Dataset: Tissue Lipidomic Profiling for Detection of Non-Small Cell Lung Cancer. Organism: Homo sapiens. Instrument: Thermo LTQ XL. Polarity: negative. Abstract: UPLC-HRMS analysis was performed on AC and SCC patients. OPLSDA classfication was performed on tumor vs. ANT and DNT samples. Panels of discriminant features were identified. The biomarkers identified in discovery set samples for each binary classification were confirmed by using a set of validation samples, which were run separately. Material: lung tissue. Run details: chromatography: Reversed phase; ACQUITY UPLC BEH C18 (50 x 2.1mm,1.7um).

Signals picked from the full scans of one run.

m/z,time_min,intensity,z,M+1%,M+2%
130.050,13.87,6.0e4,-,-,-
164.064,13.87,5.5e4,-,-,-
849.663,13.89,6.3e5,1,58,49
731.630,13.89,4.9e5,1,58,13
786.624,13.89,4.7e5,1,46,-
876.682,13.89,4.6e5,1,50,-
620.598,13.89,4.2e5,1,54,-
748.511,13.89,3.1e5,-,-,-
112.982,13.89,2.0e5,-,-,-
903.720,13.89,1.7e5,1,69,-
1041.771,13.89,1.4e5,-,-,-
214.924,13.89,1.4e5,-,-,-
833.615,13.89,1.2e5,-,-,-
1055.733,13.89,1.2e5,-,-,-
901.701,13.89,7.8e4,1,91,-
663.570,13.89,7.1e4,-,-,-
862.657,13.91,2.7e5,1,48,51
705.616,13.91,2.6e5,-,-,-
826.678,13.91,2.6e5,-,-,-
940.669,13.91,2.5e5,1,67,-
943.654,13.91,1.8e5,1,57,-
989.651,13.91,1.5e5,1,63,-
735.627,13.91,1.3e5,-,-,-
767.621,13.91,1.2e5,-,-,-
149.034,13.91,9.8e4,-,-,-
648.915,13.91,7.2e4,-,-,-
715.621,13.91,6.9e4,-,-,-
166.652,13.91,6.9e4,-,-,-
698.630,13.93,3.1e5,1,69,-
889.672,13.93,1.4e5,-,-,-
700.908,13.93,6.8e4,-,-,-
184.062,13.93,5.3e4,-,-,-
140.070,13.95,7.6e5,-,-,-
698.911,13.95,1.9e5,-,-,-
158.035,13.95,1.9e5,-,-,-
995.668,13.95,1.1e5,-,-,-
702.543,13.95,5.5e4,-,-,-
716.626,13.95,5.4e4,-,-,-
766.619,13.97,1.8e5,-,-,-
722.631,13.97,9.3e4,-,-,-
1184.809,13.97,7.9e4,-,-,-
950.722,13.97,7.4e4,-,-,-
882.706,13.97,7.0e4,-,-,-
165.040,13.97,6.9e4,-,-,-
917.650,13.97,5.8e4,-,-,-
800.618,13.99,7.7e5,1,56,16
850.631,13.99,4.2e5,1,54,-
771.640,13.99,1.8e5,1,72,-
223.028,13.99,7.5e4,-,-,-
870.667,13.99,6.7e4,-,-,-
144.044,13.99,6.1e4,-,-,-
749.515,14.01,1.7e5,-,-,-
853.655,14.01,6.9e4,-,-,-
139.014,14.01,5.4e4,-,-,-
924.675,14.03,4.7e5,1,61,13
848.657,14.03,2.3e5,-,-,-
260.983,14.03,7.8e4,-,-,-
196.051,14.03,5.7e4,-,-,-
664.624,14.04,2.8e5,1,37,-
696.642,14.04,2.7e5,1,29,-
847.663,14.04,2.4e5,-,-,-
898.654,14.04,1.4e5,1,69,-
894.622,14.04,1.1e5,1,57,-
702.516,14.04,7.5e4,-,-,-
648.914,14.04,6.9e4,-,-,-
829.650,14.04,6.8e4,-,-,-
175.061,14.04,6.1e4,-,-,-
729.565,14.04,5.7e4,-,-,-
297.243,14.04,5.7e4,-,-,-
118.028,14.04,5.5e4,-,-,-
763.622,14.06,3.9e5,1,20,-
826.634,14.06,3.7e5,1,47,-
938.596,14.06,1.6e5,1,61,-
280.093,14.06,8.2e4,-,-,-
669.623,14.08,6.0e5,1,23,-
685.612,14.08,2.0e5,-,-,-
737.609,14.08,1.6e5,-,-,-
185.081,14.08,6.4e4,-,-,-
195.050,14.08,5.8e4,-,-,-
265.056,14.08,5.5e4,-,-,-
1032.753,14.08,5.2e4,-,-,-
774.624,14.10,5.1e5,1,56,-
696.610,14.10,2.8e5,-,-,-
139.006,14.10,2.2e5,-,-,-
1007.733,14.10,2.1e5,1,74,36
1000.742,14.10,1.2e5,1,68,-
780.634,14.12,3.6e5,1,44,-
723.626,14.12,3.1e5,1,35,-
900.706,14.12,2.1e5,1,57,-
941.696,14.12,1.4e5,-,-,-
145.051,14.12,1.3e5,-,-,-
177.030,14.12,7.2e4,-,-,-
712.648,14.14,5.7e5,1,55,15
206.972,14.14,4.7e5,-,-,-
634.614,14.14,2.2e5,-,-,-
702.619,14.14,1.6e5,-,-,-
887.703,14.14,1.6e5,-,-,-
174.012,14.14,6.3e4,-,-,-
824.681,14.14,6.0e4,-,-,-
165.040,14.14,5.7e4,-,-,-
